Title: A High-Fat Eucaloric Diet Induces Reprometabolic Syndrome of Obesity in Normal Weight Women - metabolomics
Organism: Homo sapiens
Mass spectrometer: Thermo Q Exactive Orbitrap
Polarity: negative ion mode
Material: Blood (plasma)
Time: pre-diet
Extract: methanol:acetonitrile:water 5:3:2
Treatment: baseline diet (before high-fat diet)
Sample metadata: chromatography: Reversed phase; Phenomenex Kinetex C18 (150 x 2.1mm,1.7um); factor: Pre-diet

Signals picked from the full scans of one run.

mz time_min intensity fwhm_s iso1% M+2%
137.966 0.04 9.4e3 3 - -
158.978 0.06 9.7e3 5 - -
115.002 0.09 1.3e4 3 - -
116.923 0.11 2.5e4 4 - -
118.926 0.11 1.2e5 16 - -
311.902 0.11 1.2e4 14 - -
124.003 0.11 1.2e4 9 - -
155.009 0.11 9.1e3 8 - -
172.965 0.12 1.4e4 10 - -
115.998 0.12 8.9e3 6 - -
172.951 0.15 9.7e3 4 - -
160.976 0.15 9.0e3 3 - -
197.067 0.16 9.3e3 7 - -
142.974 0.17 1.0e4 18 - -
131.035 0.19 1.4e4 10 - -
78.965 0.19 9.0e3 7 - -
138.018 0.20 1.1e4 19 - -
215.042 0.20 9.2e3 7 - -
270.943 0.20 1.3e4 22 - -
172.964 0.20 1.3e4 5 - -
165.030 0.20 1.0e4 6 - -
136.039 0.20 9.5e3 13 - -
131.034 0.23 9.1e3 13 - -
117.931 0.24 9.4e3 3 - -
172.965 0.26 1.1e4 4 - -
115.002 0.31 1.6e4 4 - -
233.978 0.31 1.1e4 12 - -
142.013 0.32 9.5e3 12 - -
161.913 0.33 8.8e3 11 - -
128.009 0.33 9.3e3 9 - -
147.920 0.33 9.2e3 16 - -
131.035 0.34 1.4e4 13 - -
187.097 0.34 1.2e4 12 - -
172.964 0.34 1.2e4 8 - -
307.907 0.34 9.5e3 17 - -
218.950 0.34 9.2e3 12 - -
152.915 0.36 9.9e3 17 - -
76.968 0.39 2.2e5 21 - -
116.924 0.39 2.9e4 6 - -
116.923 0.39 2.9e4 6 - -
115.002 0.39 1.5e4 3 - -
166.956 0.39 1.0e4 7 - -
241.945 0.41 8.9e3 4 - -
99.990 0.42 1.7e4 2 - -
144.974 0.42 1.2e4 12 - -
133.922 0.42 1.0e4 18 - -
210.913 0.42 9.9e3 22 - -
118.926 0.43 1.2e5 9 - -
172.965 0.43 1.6e4 7 - -
194.988 0.43 1.2e4 8 - -
196.936 0.43 1.1e4 16 - -
127.977 0.43 9.7e3 11 - -
185.056 0.43 9.3e3 6 - -
370.869 0.43 9.1e3 22 - -
161.011 0.43 8.8e3 4 - -
150.001 0.44 1.0e4 2 - -
311.902 0.44 1.0e4 8 - -
465.971 0.46 3.4e5 1 - -
718.992 0.47 1.7e5 1 - -
363.996 0.47 9.7e4 2 - -
259.013 0.47 2.8e5 3 - -
696.512 0.47 2.8e5 1 - -
317.991 0.47 2.1e5 2 - -
368.985 0.47 1.9e5 2 - -
161.960 0.47 1.6e5 2 - -
420.010 0.47 1.6e5 2 - -
522.008 0.47 1.6e5 3 102 -
87.001 0.47 1.3e5 2 - -
230.982 0.47 1.3e5 4 - -
445.969 0.47 1.2e5 4 - -
188.947 0.47 1.1e5 1 - -
144.957 0.47 8.0e4 1 - -
299.008 0.48 2.6e5 2 - -
686.527 0.48 2.1e5 2 - -
176.495 0.48 1.4e5 2 - -
229.984 0.48 1.3e5 3 - -
313.065 0.48 1.0e5 6 - -
512.022 0.48 3.7e5 2 - -
687.027 0.48 3.5e5 2 76 -
511.024 0.48 1.1e5 1 - -
362.999 0.48 9.0e4 2 - -
116.034 0.49 3.6e5 2 - -
123.543 0.49 3.5e5 1 - -
678.541 0.49 1.7e5 2 - -
290.005 0.49 1.6e5 3 - -
177.992 0.49 1.2e5 4 - -
75.228 0.49 1.0e5 2 - -
339.014 0.49 3.7e5 3 - -
211.987 0.49 2.3e5 3 - -
217.003 0.49 2.0e5 1 - -
214.025 0.49 1.9e5 3 - -
361.020 0.49 1.8e5 3 - -
337.021 0.49 1.7e5 3 - -
97.967 0.49 1.3e5 1 - -
852.045 0.49 1.2e5 2 - -
86.751 0.49 1.1e5 4 - -
257.008 0.49 1.0e5 4 - -
353.996 0.50 3.4e5 5 - -
659.570 0.50 3.3e5 1 - -
327.015 0.50 3.1e5 2 - -
